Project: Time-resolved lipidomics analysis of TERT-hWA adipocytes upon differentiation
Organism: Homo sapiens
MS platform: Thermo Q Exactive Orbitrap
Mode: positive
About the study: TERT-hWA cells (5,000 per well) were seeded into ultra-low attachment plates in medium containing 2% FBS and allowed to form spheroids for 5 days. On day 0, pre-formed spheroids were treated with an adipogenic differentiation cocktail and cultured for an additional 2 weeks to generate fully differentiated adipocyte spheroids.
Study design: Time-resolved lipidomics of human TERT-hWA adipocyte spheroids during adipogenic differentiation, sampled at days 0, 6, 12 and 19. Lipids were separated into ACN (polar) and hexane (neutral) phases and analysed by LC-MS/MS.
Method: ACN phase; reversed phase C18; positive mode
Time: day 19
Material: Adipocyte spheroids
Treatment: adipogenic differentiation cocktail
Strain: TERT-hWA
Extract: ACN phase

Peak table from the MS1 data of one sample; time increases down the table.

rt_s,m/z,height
536,326.2689,3.2e4
536,330.2281,2.8e4
536,330.3005,2.8e4
536,332.9995,2.5e4
539,573.8507,6.2e4
539,326.2542,3.7e4
539,385.1538,3.6e4
542,369.8883,7.2e4
542,468.8909,3.4e4
542,766.7790,3.3e4
542,379.2530,2.9e4
544,880.5922,1.9e5
544,885.5481,4.8e4
544,802.5359,3.7e4
547,881.5139,1.9e5
547,949.5016,7.9e4
547,261.1103,6.4e4
547,309.2836,2.8e4
547,356.9100,2.8e4
547,317.8860,2.7e4
550,348.8257,2.8e4
555,904.5925,1.2e5
555,691.4858,5.3e4
555,468.8156,3.1e4
555,536.8037,3.0e4
558,745.5584,5.4e4
558,629.3724,3.6e4
558,480.1584,3.1e4
558,297.1691,2.8e4
558,328.2485,2.7e4
560,378.9009,6.6e4
560,349.0605,4.4e4
560,293.1733,4.2e4
560,377.3270,3.5e4
560,309.1677,2.9e4
563,646.4820,1.1e5
563,431.9181,6.6e4
563,766.5615,6.5e4
563,688.5249,5.0e4
563,285.1312,4.9e4
563,350.9875,4.8e4
563,788.5451,4.5e4
563,391.1078,4.4e4
563,295.1520,4.3e4
563,428.8391,3.6e4
563,344.2071,3.2e4
566,554.4791,1.6e5
566,760.2018,6.1e4
566,828.4747,4.2e4
566,385.1842,3.7e4
569,592.4583,1.4e5
569,832.5862,1.4e5
569,757.4450,1.3e5
569,784.5113,1.3e5
569,572.4891,1.1e5
569,735.4627,8.3e4
569,565.3877,7.6e4
569,269.1364,6.7e4
569,714.5437,6.3e4
569,694.8334,5.6e4
569,499.9053,5.5e4
569,762.8210,4.2e4
569,369.1891,3.7e4
569,582.8636,3.2e4
571,515.8926,9.0e4
571,806.4930,7.6e4
571,583.8801,7.2e4
571,640.5882,6.0e4
571,309.2040,5.6e4
571,666.6042,5.0e4
571,325.1627,3.8e4
571,352.1031,3.7e4
571,399.2509,3.3e4
571,280.8382,3.1e4
571,271.1534,3.1e4
574,728.2666,7.5e4
574,329.1576,5.9e4
574,348.9906,4.9e4
574,283.1525,4.2e4
574,752.7913,3.8e4
574,278.2694,3.7e4
574,352.2483,3.5e4
574,310.9132,3.4e4
574,265.1802,3.3e4
574,381.3415,3.2e4
574,974.8150,3.1e4
574,259.1524,3.1e4
574,309.2837,2.8e4
577,770.8520,1.2e5
577,672.4973,9.1e4
577,828.8108,8.0e4
577,906.8271,5.5e4
577,253.1425,4.1e4
577,709.8261,3.8e4
577,431.2386,3.6e4
577,777.8129,3.6e4
577,295.1156,3.6e4
577,303.2897,3.6e4
577,416.8130,3.3e4
577,886.7697,3.2e4
577,283.1905,3.2e4
579,838.8395,8.4e4
579,271.1156,6.1e4
579,651.8675,5.7e4
579,896.7978,5.5e4
579,339.1419,4.0e4
579,311.1845,3.4e4
579,297.1313,3.1e4
582,267.1207,5.7e4
582,327.1419,5.2e4
582,251.1272,4.1e4
582,331.2234,4.0e4
582,360.8508,3.6e4
582,381.1889,3.5e4
582,402.8250,3.4e4
585,286.2017,4.0e4
587,748.5294,5.6e4
587,267.1587,5.5e4
590,714.5069,1.4e5
590,896.6049,1.4e5
590,874.4873,1.2e5
590,796.5243,1.2e5
590,288.9555,5.9e4
590,269.1750,5.0e4
590,326.2689,3.5e4
593,793.5441,1.8e5
593,722.5101,1.8e5
593,834.5998,1.4e5
593,732.4286,1.2e5
593,759.6273,9.6e4
593,852.5023,9.3e4
593,1109.8191,7.9e4
593,759.0882,7.8e4
593,792.0782,7.5e4
593,964.5890,7.4e4
593,716.5577,6.4e4
593,777.6074,5.9e4
593,295.2269,4.4e4
593,325.1996,3.7e4
595,740.0437,1.8e5
595,1120.3089,1.7e5
595,746.5920,1.4e5
595,838.4936,1.3e5
595,856.5157,1.1e5
595,948.4671,1.0e5
595,742.0287,8.9e4
595,872.5371,7.8e4
595,891.0104,7.2e4
595,1154.8039,7.2e4
595,1016.4552,6.7e4
595,818.5872,6.5e4
595,729.0551,5.6e4
595,783.5127,5.5e4
595,585.4763,5.3e4
595,286.2743,4.6e4
595,316.1755,4.4e4
595,413.2525,4.1e4
598,1026.4849,1.6e5
598,830.5650,1.6e5
598,823.0250,9.8e4
598,732.6799,8.7e4
598,780.0449,7.7e4
598,732.6983,7.2e4
598,1084.4398,5.7e4
598,763.0214,4.7e4
598,377.3264,4.6e4
601,760.4843,1.8e5
601,788.5245,1.6e5
601,880.4819,1.3e5
601,660.4976,9.7e4
601,732.3158,8.7e4
601,896.4607,7.0e4
601,828.4723,6.6e4
601,462.1472,6.4e4
601,880.9804,6.2e4
601,664.4930,4.9e4
601,360.2383,4.3e4
601,308.2067,3.7e4
603,729.5926,1.4e5
603,1006.4194,9.2e4
603,734.0109,8.6e4
603,549.4699,6.4e4
603,517.4263,5.7e4
603,832.4388,5.3e4
603,854.4189,5.2e4
603,252.1809,5.0e4
603,541.4510,4.8e4
603,539.4072,4.6e4
603,672.5265,4.6e4
603,312.2531,3.3e4
606,784.4850,1.2e5
606,938.4310,1.2e5
606,690.5691,1.2e5
606,792.4268,1.1e5
606,778.9960,7.6e4
606,1074.4104,5.6e4
606,414.3129,4.4e4
606,310.2225,4.0e4
609,722.5571,1.0e5
609,700.5713,1.0e5
